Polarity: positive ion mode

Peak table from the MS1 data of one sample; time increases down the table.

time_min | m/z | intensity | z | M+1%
15.26 | 124.967 | 1.8e1 | - | -
15.26 | 128.952 | 1.7e1 | - | -
15.26 | 563.545 | 1.4e1 | - | -
15.26 | 649.643 | 1.2e1 | - | -
15.26 | 523.515 | 2.4e1 | - | -
15.26 | 567.562 | 1.4e1 | - | -
15.26 | 113.514 | 1.3e1 | - | -
15.26 | 633.619 | 1.3e1 | - | -
15.26 | 240.889 | 1.2e1 | - | -
15.27 | 101.011 | 4.0e1 | - | -
15.27 | 539.188 | 3.3e1 | - | -
15.27 | 114.016 | 3.1e1 | - | -
15.27 | 590.564 | 3.1e1 | - | -
15.27 | 604.580 | 2.7e1 | - | -
15.27 | 103.960 | 1.8e1 | - | -
15.27 | 467.291 | 1.7e1 | - | -
15.27 | 427.303 | 1.4e1 | - | -
15.27 | 549.529 | 1.1e1 | - | -
15.28 | 564.542 | 3.5e1 | - | -
15.28 | 572.511 | 1.9e1 | - | -
15.28 | 314.281 | 1.8e1 | - | -
15.28 | 927.233 | 1.3e1 | - | -
15.29 | 510.501 | 3.5e1 | - | -
15.29 | 566.558 | 2.9e1 | - | -
15.29 | 631.602 | 1.0e1 | - | -
15.30 | 535.507 | 1.5e1 | - | -
15.31 | 552.539 | 3.2e1 | - | -
15.31 | 568.572 | 2.5e1 | - | -
15.31 | 286.902 | 2.4e1 | - | -
15.31 | 109.021 | 1.3e1 | - | -
15.31 | 122.966 | 9.6e0 | - | -
15.31 | 524.509 | 4.1e1 | - | -
15.31 | 592.578 | 3.0e1 | - | -
15.31 | 548.525 | 2.8e1 | - | -
15.31 | 183.977 | 1.7e1 | - | -
15.31 | 509.480 | 1.5e1 | - | -
15.31 | 700.668 | 1.0e1 | - | -
15.32 | 550.535 | 4.7e1 | - | -
15.32 | 618.596 | 2.7e1 | - | -
15.32 | 505.433 | 1.4e1 | - | -
15.32 | 638.670 | 1.3e1 | - | -
15.32 | 547.509 | 1.1e1 | - | -
15.33 | 538.529 | 3.2e1 | - | -
15.33 | 526.520 | 3.1e1 | - | -
15.33 | 520.486 | 2.5e1 | - | -
15.33 | 558.496 | 1.7e1 | - | -
15.33 | 454.782 | 1.1e1 | - | -
15.33 | 111.278 | 1.1e1 | - | -
15.34 | 101.508 | 4.7e1 | - | -
15.34 | 241.888 | 4.2e1 | 1 | 27
15.34 | 578.560 | 3.2e1 | - | -
15.34 | 496.483 | 3.2e1 | - | -
15.34 | 508.485 | 2.7e1 | - | -
15.34 | 537.511 | 1.9e1 | - | -
15.35 | 546.496 | 2.4e1 | - | -
15.35 | 652.661 | 1.4e1 | - | -
15.35 | 607.597 | 1.3e1 | - | -
15.35 | 592.264 | 1.2e1 | - | -
15.35 | 187.991 | 8.4e0 | - | -
15.36 | 579.566 | 2.1e1 | - | -
15.36 | 483.470 | 1.7e1 | - | -
15.36 | 449.271 | 1.1e1 | - | -
15.36 | 564.550 | 4.6e1 | - | -
15.36 | 548.513 | 3.8e1 | - | -
15.36 | 158.962 | 3.8e1 | - | -
15.36 | 183.966 | 2.4e1 | - | -
15.36 | 492.458 | 1.4e1 | - | -
15.36 | 490.444 | 1.2e1 | - | -
15.36 | 125.968 | 1.1e1 | - | -
15.36 | 136.021 | 9.1e0 | - | -
15.37 | 540.545 | 3.4e1 | - | -
15.37 | 313.910 | 2.4e1 | - | -
15.37 | 596.599 | 2.3e1 | - | -
15.37 | 167.991 | 1.9e1 | - | -
15.37 | 658.634 | 1.7e1 | - | -
15.37 | 656.600 | 1.1e1 | - | -
15.38 | 568.577 | 2.8e1 | - | -
15.38 | 163.994 | 2.7e1 | - | -
15.38 | 634.633 | 2.7e1 | - | -
15.38 | 600.418 | 1.9e1 | - | -
15.38 | 207.018 | 1.4e1 | - | -
15.38 | 282.906 | 1.2e1 | - | -
15.39 | 453.782 | 4.1e1 | - | -
15.39 | 620.609 | 3.2e1 | - | -
15.39 | 604.576 | 2.7e1 | - | -
15.39 | 638.658 | 1.9e1 | - | -
15.39 | 468.441 | 1.7e1 | - | -
15.39 | 159.971 | 1.1e1 | - | -
15.40 | 338.335 | 3.2e1 | - | -
15.40 | 482.471 | 2.3e1 | - | -
15.40 | 555.570 | 1.0e1 | - | -
15.41 | 566.554 | 4.3e1 | - | -
15.41 | 608.616 | 3.3e1 | - | -
15.41 | 532.482 | 2.1e1 | - | -
15.41 | 124.962 | 1.7e1 | - | -
15.41 | 639.132 | 1.1e1 | - | -
15.42 | 552.547 | 4.4e1 | - | -
15.42 | 600.554 | 2.3e1 | - | -
15.42 | 637.653 | 1.7e1 | - | -
15.42 | 507.469 | 1.6e1 | - | -
15.42 | 481.308 | 1.4e1 | - | -
15.42 | 618.590 | 3.2e1 | - | -
15.42 | 140.963 | 2.5e1 | - | -
15.42 | 480.438 | 2.3e1 | - | -
15.42 | 644.614 | 2.3e1 | - | -
15.42 | 579.571 | 2.0e1 | - | -
15.42 | 715.197 | 1.6e1 | - | -
15.42 | 651.638 | 1.5e1 | - | -
15.42 | 603.567 | 1.3e1 | - | -
15.43 | 524.516 | 4.4e1 | - | -
15.43 | 562.529 | 4.2e1 | - | -
15.43 | 110.520 | 1.8e1 | - | -
15.43 | 110.925 | 9.8e0 | - | -
15.44 | 554.569 | 3.8e1 | - | -
15.44 | 510.489 | 3.6e1 | - | -
15.44 | 508.483 | 3.3e1 | - | -
15.44 | 594.590 | 3.2e1 | - | -
15.44 | 541.554 | 2.1e1 | - | -
15.44 | 649.638 | 1.8e1 | - | -
15.44 | 497.497 | 1.5e1 | - | -
15.44 | 504.458 | 1.4e1 | - | -
15.45 | 534.508 | 3.2e1 | - | -
15.45 | 470.476 | 1.5e1 | - | -
15.45 | 122.963 | 1.1e1 | - | -
15.46 | 512.511 | 3.5e1 | - | -
15.46 | 636.646 | 2.7e1 | - | -
15.46 | 313.904 | 2.2e1 | - | -
15.46 | 623.640 | 1.6e1 | - | -
15.46 | 109.520 | 1.3e1 | - | -
15.47 | 560.520 | 2.8e1 | - | -
15.47 | 563.532 | 1.8e1 | - | -
15.47 | 550.526 | 4.3e1 | - | -
15.47 | 183.966 | 2.1e1 | - | -
15.47 | 558.507 | 1.9e1 | - | -
15.47 | 452.409 | 1.1e1 | - | -
15.48 | 674.665 | 2.0e1 | - | -
15.48 | 609.605 | 1.7e1 | - | -
15.49 | 634.619 | 3.1e1 | - | -
15.49 | 648.628 | 2.8e1 | - | -
15.49 | 103.957 | 2.6e1 | - | -
15.49 | 616.579 | 2.5e1 | - | -
15.49 | 635.622 | 2.2e1 | - | -
15.49 | 494.817 | 2.2e1 | - | -
15.49 | 617.575 | 1.6e1 | - | -
15.49 | 244.881 | 1.4e1 | - | -
15.49 | 521.485 | 1.1e1 | - | -
15.50 | 630.608 | 2.6e1 | - | -
15.50 | 608.602 | 2.6e1 | - | -
15.50 | 484.486 | 2.2e1 | - | -
15.50 | 117.963 | 1.9e1 | - | -
15.51 | 548.516 | 4.3e1 | - | -
15.51 | 241.892 | 4.1e1 | - | -
15.51 | 622.622 | 3.1e1 | - | -
15.51 | 480.448 | 1.6e1 | - | -
15.51 | 443.334 | 1.5e1 | - | -
15.51 | 201.978 | 1.2e1 | - | -
15.51 | 111.970 | 1.2e1 | - | -
15.51 | 598.632 | 7.1e0 | - | -
15.52 | 165.989 | 4.4e1 | - | -
15.52 | 507.275 | 3.3e1 | 1 | 35
15.52 | 927.243 | 2.2e1 | 1 | 64
15.52 | 124.962 | 1.4e1 | - | -
15.52 | 654.609 | 1.2e1 | - | -
15.53 | 670.621 | 2.0e1 | - | -
15.53 | 672.657 | 1.6e1 | - | -
15.53 | 523.503 | 1.6e1 | - | -
15.53 | 102.127 | 1.4e1 | - | -
15.53 | 140.963 | 4.1e1 | - | -
15.53 | 562.526 | 3.7e1 | - | -
15.53 | 644.614 | 2.1e1 | - | -
15.53 | 137.964 | 2.1e1 | - | -
15.53 | 518.471 | 1.8e1 | - | -
15.53 | 715.194 | 1.6e1 | - | -
15.53 | 170.096 | 1.0e1 | - | -
15.54 | 574.535 | 3.3e1 | - | -
15.54 | 558.496 | 2.2e1 | - | -
15.54 | 611.630 | 1.9e1 | - | -
15.54 | 102.505 | 9.9e0 | - | -
15.55 | 579.546 | 1.9e1 | - | -
15.55 | 101.966 | 8.1e0 | - | -
15.56 | 112.090 | 1.6e1 | - | -
15.57 | 552.544 | 4.7e1 | - | -
15.57 | 618.596 | 3.3e1 | - | -
15.57 | 482.463 | 1.7e1 | - | -
15.57 | 178.989 | 1.4e1 | - | -
15.58 | 496.492 | 3.6e1 | - | -
15.58 | 569.592 | 1.7e1 | - | -
15.58 | 590.567 | 4.5e1 | - | -
15.58 | 524.514 | 4.5e1 | - | -
15.58 | 115.964 | 4.1e1 | - | -
15.58 | 622.627 | 4.1e1 | - | -
15.58 | 511.478 | 1.8e1 | - | -
15.58 | 111.961 | 1.5e1 | - | -
15.58 | 169.981 | 1.2e1 | - | -
15.58 | 513.509 | 1.2e1 | - | -
15.58 | 746.572 | 1.1e1 | - | -
15.60 | 602.565 | 3.5e1 | - | -
15.60 | 634.634 | 3.1e1 | - | -
15.60 | 146.979 | 2.7e1 | - | -
15.60 | 110.517 | 1.8e1 | - | -
